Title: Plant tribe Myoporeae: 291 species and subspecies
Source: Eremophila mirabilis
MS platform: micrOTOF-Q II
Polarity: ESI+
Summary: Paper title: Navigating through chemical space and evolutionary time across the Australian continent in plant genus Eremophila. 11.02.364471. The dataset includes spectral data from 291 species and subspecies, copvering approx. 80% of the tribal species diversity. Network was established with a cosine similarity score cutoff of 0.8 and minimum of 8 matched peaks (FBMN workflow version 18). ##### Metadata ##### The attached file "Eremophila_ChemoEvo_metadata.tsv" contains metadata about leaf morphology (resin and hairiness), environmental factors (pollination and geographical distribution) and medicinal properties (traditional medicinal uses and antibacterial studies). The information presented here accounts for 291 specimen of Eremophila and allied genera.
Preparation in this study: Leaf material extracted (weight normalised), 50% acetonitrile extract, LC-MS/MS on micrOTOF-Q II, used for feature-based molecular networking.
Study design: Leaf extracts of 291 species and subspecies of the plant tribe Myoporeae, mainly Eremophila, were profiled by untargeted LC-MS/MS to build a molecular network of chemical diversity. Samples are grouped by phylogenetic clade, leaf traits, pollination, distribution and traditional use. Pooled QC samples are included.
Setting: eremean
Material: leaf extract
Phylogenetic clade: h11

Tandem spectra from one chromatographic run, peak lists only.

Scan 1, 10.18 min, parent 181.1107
- strong (above 50% of base peak): 135.117 121.101 107.087 93.068
- medium (15-50%): 163.115 145.103 121.062 119.085 105.071 95.087 91.052 81.069 79.053 77.041 69.068 67.054
- weak (below 15%): 153.129 151.080 148.091 139.077 136.119 135.079 130.110 123.078 120.093 117.069 111.079 111.046 109.091 109.068 108.091 107.048 97.064 95.054 94.073 92.061

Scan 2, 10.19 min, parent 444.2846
- strong (above 50% of base peak): 409.255
- medium (15-50%): 410.263
- weak (below 15%): 411.262 409.418 391.247 305.251 287.237 285.193 269.222 233.113 203.148 195.146 189.175 179.152 175.146 162.135 161.153 151.125 149.134 147.126 135.121 133.100 121.102 113.094 109.098 107.082 95.085 93.073 81.071

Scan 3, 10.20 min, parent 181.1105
- strong (above 50% of base peak): 135.117 121.101 107.085 93.070
- medium (15-50%): 163.110 145.103 139.076 121.064 119.084 105.070 95.086 91.054 81.068 79.053
- weak (below 15%): 153.127 137.135 136.119 125.062 120.093 117.068 111.081 111.045 109.067 108.088 106.074 97.065 94.071 87.042 83.083 83.047 80.060 77.039 71.046 69.069 69.033 67.053

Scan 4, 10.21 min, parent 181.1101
- strong (above 50% of base peak): 135.117 107.086 93.070
- medium (15-50%): 163.111 145.100 121.102 121.064 119.086 105.070 95.086 91.054 81.068 79.054
- weak (below 15%): 164.124 153.130 139.075 135.170 135.080 130.075 123.082 122.070 120.092 117.068 111.078 109.102 108.092 107.052 106.074 97.065 94.075 87.045 80.058 77.039 69.070 69.035 67.056

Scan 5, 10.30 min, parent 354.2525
- strong (above 50% of base peak): 255.210
- medium (15-50%): 301.214 283.199 256.212 245.152 213.160 199.149 187.146 185.145 173.134 171.113 159.116 157.101 149.138 147.118 145.101 135.116 133.100 131.086 121.101 119.085 109.103 107.087 95.087 93.072 83.086 81.069
- weak (below 15%): 191.106 189.090 177.093 165.099 163.146 137.128 123.116 123.045 105.071

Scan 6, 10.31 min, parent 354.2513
- strong (above 50% of base peak): 255.209
- medium (15-50%): 301.217 283.201 256.220 213.164 199.145 191.109 185.130 173.133 171.114 163.149 161.131 159.119 149.131 147.117 145.099 135.115 133.100 123.118 121.100 119.084 117.067 109.101 107.085 95.085 93.069 81.066 69.066
- weak (below 15%): 227.178 219.130 195.114 187.146 149.059 105.070 83.087 79.052

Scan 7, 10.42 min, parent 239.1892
- strong (above 50% of base peak): 147.117 107.087 105.069 95.086 81.069
- medium (15-50%): 163.147 161.134 135.117 133.102 123.118 121.101 119.086 109.102 93.068 91.054 79.053 69.071 67.053
- weak (below 15%): 219.172 204.177 203.176 175.150 149.137 148.121 144.088 137.092 110.103 109.063 106.069 99.078 97.062 96.087 83.084 82.075 77.035 71.046

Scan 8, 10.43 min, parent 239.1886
- strong (above 50% of base peak): 107.085 105.071 95.085 81.069
- medium (15-50%): 203.182 161.134 147.117 133.102 123.116 121.101 119.086 109.102 93.070 67.054
- weak (below 15%): 204.210 177.169 175.146 164.158 163.149 149.132 148.122 145.098 135.117 111.104 110.103 106.077 97.066 96.090 95.053 92.059 91.059 83.082 82.074 79.052 71.048 69.070

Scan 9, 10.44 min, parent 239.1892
- strong (above 50% of base peak): 95.086
- medium (15-50%): 147.117 133.100 123.116 121.103 119.086 109.101 107.085 105.070 93.070 81.069 79.054
- weak (below 15%): 204.179 203.182 163.148 162.136 161.133 159.111 149.133 148.120 145.102 135.118 134.110 122.108 120.088 110.107 108.090 97.101 96.089 91.084 91.054 85.068 71.049 69.070 67.055

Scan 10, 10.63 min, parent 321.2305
- strong (above 50% of base peak): 149.132 121.102 109.101 107.085 95.086 81.070
- medium (15-50%): 257.225 201.164 187.151 175.150 173.133 163.147 161.132 159.117 147.117 145.101 137.132 135.116 133.101 131.086 123.116 119.087 105.071 93.071 83.085 69.069 67.053
- weak (below 15%): 305.246 287.237 285.221 269.224 259.238 189.162 123.081 97.101 91.054

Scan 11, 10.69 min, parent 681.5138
- strong (above 50% of base peak): 323.258 305.247
- medium (15-50%): 324.263
- weak (below 15%): 306.250 287.235 277.254

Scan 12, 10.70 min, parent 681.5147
- strong (above 50% of base peak): 323.258 305.247
- medium (15-50%): 324.261
- weak (below 15%): 306.251 287.239 277.253
